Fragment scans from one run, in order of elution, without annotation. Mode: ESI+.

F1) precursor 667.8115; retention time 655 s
n,m/z,RelativeIntensity
1,648.4475,80
2,648.1113,91
3,621.4208,65
4,563.3777,65
5,505.3377,66
6,447.2961,100
7,438.2896,62
8,409.2710,71
9,380.2498,56
10,117.0955,52

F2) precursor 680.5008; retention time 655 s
n,m/z,RelativeIntensity
1,678.7027,45
2,678.4604,61
3,678.2070,65
4,677.9581,100
5,677.7117,90
6,677.4589,82
7,467.3113,31
8,460.3047,33
9,447.2955,44
10,431.2830,37

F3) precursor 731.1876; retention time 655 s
n,m/z,RelativeIntensity
1,728.5033,52
2,728.1633,39
3,711.8151,48
4,711.4796,48
5,682.7985,86
6,682.4684,100
7,682.1283,62
8,679.4620,38
9,667.7926,41
10,389.2508,38

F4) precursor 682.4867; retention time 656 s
n,m/z,RelativeIntensity
1,680.9711,63
2,680.7201,100
3,680.4658,74
4,679.4591,86
5,665.4488,54
6,621.4208,51
7,563.3807,56
8,438.2899,60
9,431.2796,49
10,402.2600,55

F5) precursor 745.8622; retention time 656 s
n,m/z,RelativeIntensity
1,737.5029,78
2,679.4605,70
3,497.3255,65
4,468.2975,83
5,447.2935,69
6,439.2782,83
7,438.2940,100
8,410.2583,69
9,409.2710,66
10,117.0962,66

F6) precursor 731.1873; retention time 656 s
n,m/z,RelativeIntensity
1,711.8147,84
2,711.4820,87
3,682.7986,81
4,682.4657,100
5,682.1315,77
6,505.3339,66
7,482.3212,81
8,467.3098,65
9,446.2849,68
10,117.0957,68

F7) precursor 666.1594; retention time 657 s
n,m/z,RelativeIntensity
1,663.4570,88
2,663.1199,100
3,662.7872,79
4,621.4182,69
5,505.3353,68
6,467.3133,85
7,447.2931,73
8,438.2879,68
9,409.2685,64
10,389.2549,80

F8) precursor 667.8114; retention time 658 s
n,m/z,RelativeIntensity
1,621.4188,71
2,563.3743,55
3,505.3357,74
4,496.3309,62
5,467.3127,70
6,447.2961,100
7,438.2903,87
8,409.2694,80
9,389.2526,82
10,380.2480,57

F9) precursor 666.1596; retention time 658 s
n,m/z,RelativeIntensity
1,663.1218,69
2,621.4203,81
3,505.3357,84
4,496.3318,64
5,467.3110,84
6,447.2933,100
7,438.2891,94
8,409.2694,76
9,389.2541,75
10,380.2501,74

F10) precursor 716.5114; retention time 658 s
n,m/z,RelativeIntensity
1,714.7362,47
2,714.4893,65
3,714.2328,100
4,713.9815,46
5,697.4772,41
6,697.1412,65
7,696.8088,80
8,668.1296,68
9,667.7922,75
10,117.0951,42

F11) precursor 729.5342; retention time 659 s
n,m/z,RelativeIntensity
1,726.8265,47
2,726.4910,100
3,726.1602,93
4,725.8227,57
5,682.8045,31
6,682.4663,40
7,679.4604,41
8,475.3104,41
9,446.2903,33
10,388.2494,30

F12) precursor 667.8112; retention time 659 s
n,m/z,RelativeIntensity
1,621.4194,85
2,563.3771,75
3,505.3352,68
4,496.3341,58
5,467.3101,94
6,447.2962,83
7,438.2902,100
8,409.2693,90
9,389.2538,73
10,380.2474,65

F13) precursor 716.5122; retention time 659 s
n,m/z,RelativeIntensity
1,714.9817,59
2,714.2336,96
3,713.9780,64
4,696.8109,53
5,668.1257,79
6,667.7925,100
7,482.3174,53
8,453.2955,55
9,447.2931,84
10,117.0960,63

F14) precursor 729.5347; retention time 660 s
n,m/z,RelativeIntensity
1,726.8276,45
2,726.4888,100
3,726.1604,95
4,725.8200,84
5,682.1331,39
6,504.3284,38
7,447.2946,38
8,446.2876,43
9,389.2485,41
10,117.0954,38

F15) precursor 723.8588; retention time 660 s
n,m/z,RelativeIntensity
1,668.7940,16
2,668.4594,31
3,668.1235,53
4,667.7911,100
5,667.4568,73
6,504.3312,15
7,475.3081,17
8,447.2957,17
9,446.2886,23
10,417.2638,18

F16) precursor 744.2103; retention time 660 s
n,m/z,RelativeIntensity
1,741.4989,45
2,741.2505,62
3,741.1640,70
4,740.9875,51
5,740.8309,100
6,740.7388,41
7,740.4980,95
8,716.4866,45
9,667.7901,71
10,667.4592,50

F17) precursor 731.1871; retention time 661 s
n,m/z,RelativeIntensity
1,729.4870,99
2,716.4891,74
3,505.3312,74
4,504.3292,73
5,475.3065,69
6,467.3091,73
7,447.2935,100
8,446.2841,85
9,409.2689,69
10,389.2538,95

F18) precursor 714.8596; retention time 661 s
n,m/z,RelativeIntensity
1,712.1517,73
2,711.8158,92
3,711.4796,65
4,668.1320,52
5,667.7864,100
6,667.4570,96
7,453.2939,38
8,424.2722,40
9,409.2706,46
10,117.0950,46

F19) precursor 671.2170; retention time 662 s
n,m/z,RelativeIntensity
1,669.1277,5
2,668.7942,16
3,668.4590,40
4,668.1245,90
5,667.7904,100
6,667.4562,24

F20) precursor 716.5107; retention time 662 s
n,m/z,RelativeIntensity
1,714.7276,58
2,714.2343,74
3,668.1224,64
4,667.7919,72
5,667.4548,74
6,496.3319,72
7,482.3143,85
8,453.2942,100
9,447.2930,57
10,409.2678,77

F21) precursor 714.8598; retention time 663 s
n,m/z,RelativeIntensity
1,711.8155,75
2,711.4738,54
3,679.4637,56
4,668.1271,57
5,667.7941,100
6,667.4577,84
7,505.3360,56
8,453.2949,54
9,438.2882,59
10,424.2762,54

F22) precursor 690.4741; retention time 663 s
n,m/z,RelativeIntensity
1,688.7209,8
2,687.8013,7
3,687.4725,18
4,687.1359,25
5,686.8022,19
6,668.7959,10
7,668.4597,32
8,668.1229,68
9,667.7890,100
10,667.4559,92

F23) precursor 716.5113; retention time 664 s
n,m/z,RelativeIntensity
1,714.4839,100
2,714.2271,83
3,679.4607,92
4,667.7930,77
5,511.3354,77
6,482.3149,83
7,453.2929,76
8,447.2940,89
9,438.2887,78
10,395.2549,84

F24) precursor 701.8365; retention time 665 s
n,m/z,RelativeIntensity
1,699.9771,36
2,699.7292,100
3,699.4722,77
4,699.2302,76
5,698.9778,53
6,682.7984,43
7,682.4648,62
8,682.1355,82
9,175.1363,37
10,117.0939,38

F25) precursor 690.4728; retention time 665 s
n,m/z,RelativeIntensity
1,688.4725,14
2,688.1445,13
3,687.8077,38
4,687.4716,87
5,687.1370,100
6,686.8021,59
7,668.4581,33
8,668.1276,63
9,667.7921,89
10,667.4562,84

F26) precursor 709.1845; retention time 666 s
n,m/z,RelativeIntensity
1,707.4697,100
2,687.1401,41
3,686.8069,45
4,667.7924,43
5,482.3187,42
6,467.3131,38
7,453.2932,67
8,424.2737,64
9,395.2556,44
10,117.0954,48

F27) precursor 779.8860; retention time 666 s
n,m/z,RelativeIntensity
1,730.8422,60
2,725.4690,64
3,716.8279,88
4,716.4911,90
5,716.1547,100
6,702.1569,60
7,668.1285,59
8,667.4598,87
9,548.3589,67
10,461.8114,60

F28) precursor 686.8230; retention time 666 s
n,m/z,RelativeIntensity
1,683.4700,21
2,683.1373,28
3,679.4620,8
4,671.1967,9
5,670.9426,10
6,668.4599,23
7,668.1306,68
8,667.7959,98
9,667.4594,100
10,117.0958,8

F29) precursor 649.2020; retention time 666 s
n,m/z,RelativeIntensity
1,647.4354,100
2,646.9728,41
3,646.4674,58
4,646.1812,52
5,645.6891,41
6,505.3492,55
7,461.8078,49
8,409.2710,40
9,389.2531,43
10,175.1385,38

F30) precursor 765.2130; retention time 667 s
n,m/z,RelativeIntensity
1,761.5159,54
2,746.1848,60
3,745.8403,35
4,745.5032,59
5,716.8240,69
6,716.4950,100
7,716.1534,81
8,701.4761,36
9,468.3084,37
10,117.0949,64

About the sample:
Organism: Mus musculus
Mass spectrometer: impact
Study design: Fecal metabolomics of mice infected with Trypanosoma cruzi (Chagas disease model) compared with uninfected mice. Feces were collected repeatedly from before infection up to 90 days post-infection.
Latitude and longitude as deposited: 32.84 N, 117.26 W
Extract: 50% methanol
Infection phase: post
Material: feces
Health: Chagas disease (infected)
Method: LC-MS C18 positive ESI, maXis Impact
Treatment: Trypanosoma cruzi infection (CL+Luc)
Time: day 35 post-infection
Repository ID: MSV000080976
